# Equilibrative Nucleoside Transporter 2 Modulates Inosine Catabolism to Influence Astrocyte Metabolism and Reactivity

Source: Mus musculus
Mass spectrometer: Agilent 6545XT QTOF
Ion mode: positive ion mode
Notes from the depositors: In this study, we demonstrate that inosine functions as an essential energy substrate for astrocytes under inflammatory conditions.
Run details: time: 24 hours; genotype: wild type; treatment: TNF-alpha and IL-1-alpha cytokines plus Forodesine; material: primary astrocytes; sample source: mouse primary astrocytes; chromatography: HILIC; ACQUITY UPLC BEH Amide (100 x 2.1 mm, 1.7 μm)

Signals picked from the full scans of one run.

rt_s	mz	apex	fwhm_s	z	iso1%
199	784.701	5.6e2	2	-	-
199	1000.621	5.5e2	5	1	59
199	834.689	5.3e2	4	1	76
199	952.634	4.9e2	2	1	85
199	1198.572	4.5e2	4	-	-
199	687.724	3.5e2	2	-	-
199	610.849	3.0e2	2	-	-
199	1149.585	2.8e2	2	-	-
199	964.682	1.1e3	5	-	-
199	932.666	8.3e2	4	1	81
199	981.654	5.9e2	4	1	80
199	883.678	5.8e2	4	1	72
199	814.722	5.0e2	4	-	-
199	931.668	4.2e2	4	-	-
199	735.713	4.0e2	2	-	-
199	882.681	3.5e2	2	-	-
199	813.722	3.1e2	3	-	-
199	1196.576	2.8e2	3	-	-
199	1050.610	2.7e2	2	-	-
200	140.937	4.5e2	19	-	-
200	1011.675	4.1e2	5	-	-
200	911.701	3.8e2	4	-	-
200	1030.644	3.2e2	2	-	-
200	980.659	2.8e2	2	-	-
200	1129.619	2.6e2	2	-	-
200	238.914	7.7e2	22	-	-
200	1062.657	7.0e2	8	-	-
200	913.698	5.8e2	5	-	-
200	1080.630	4.1e2	2	-	-
200	1354.592	3.7e2	6	-	-
200	1108.653	3.5e2	6	-	-
200	962.189	3.1e2	3	-	-
201	431.873	6.8e2	21	-	-
201	815.721	3.6e2	4	-	-
201	1009.678	3.4e2	3	-	-
201	912.699	6.1e2	7	-	-
201	1254.618	5.2e2	15	-	-
201	1010.675	4.7e2	6	-	-
201	631.823	4.3e2	15	-	-
201	1452.570	3.5e2	7	-	-
202	1061.663	4.2e2	8	-	-
202	632.819	3.4e2	9	-	-
202	1109.651	3.1e2	3	-	-
202	1256.616	7.6e2	8	-	-
203	725.803	1.1e3	20	-	-
203	1258.611	3.1e2	5	-	-
203	825.777	6.3e2	20	-	-
204	1022.726	7.4e2	20	-	-
204	434.867	4.5e2	21	-	-
204	1089.682	3.3e2	3	-	-
204	826.774	1.0e3	20	-	-
204	823.780	8.7e2	21	-	-
204	1137.673	3.1e2	8	-	-
205	921.755	7.9e2	20	-	-
205	1218.678	3.4e2	14	-	-
205	1186.661	2.8e2	6	-	-
207	1217.682	3.2e2	15	-	-
208	1214.682	6.3e2	19	1	59
208	1117.707	6.2e2	19	-	-
209	1019.731	6.1e2	20	-	-
210	1021.730	5.4e2	20	-	-
210	1412.635	3.3e2	11	-	-
211	1120.704	5.2e2	19	-	-
212	1216.682	8.0e2	18	-	-
212	1187.655	2.3e2	2	-	-
214	1166.693	4.1e2	17	1	89
214	1314.658	3.0e2	14	-	-
215	1119.705	5.3e2	19	-	-
222	1038.971	1.1e3	2	-	-
222	531.983	9.5e2	6	-	-
222	695.988	9.0e2	5	1	51
222	532.980	6.8e2	5	-	-
222	1120.973	6.5e2	4	-	-
222	450.978	5.9e2	2	-	-
222	1202.976	4.0e2	3	-	-
222	778.989	4.0e2	4	-	-
222	1104.999	1.1e3	4	1	28
222	1187.001	6.8e2	3	-	-
223	974.008	4.0e2	2	-	-
223	1194.987	3.3e2	3	-	-
224	1171.027	1.2e3	3	-	-
224	1112.985	5.2e2	3	-	-
224	933.008	4.8e2	2	-	-
224	1253.028	3.3e2	2	-	-
224	944.988	3.0e2	2	-	-
224	777.991	7.9e2	4	-	-
224	1030.983	5.0e2	3	-	-
224	981.996	3.1e2	3	-	-
224	911.972	2.8e2	2	-	-
225	613.985	7.0e2	3	-	-
225	859.993	7.0e2	4	-	-
225	1046.956	5.6e2	3	-	-
225	898.926	1.1e3	2	-	-
225	808.936	1.1e3	3	-	-
225	816.923	1.1e3	2	-	-
225	742.908	1.1e3	2	-	-
225	374.962	8.7e2	4	-	-
225	890.939	8.3e2	2	-	-
225	824.911	7.8e2	2	-	-
225	906.913	7.1e2	2	-	-
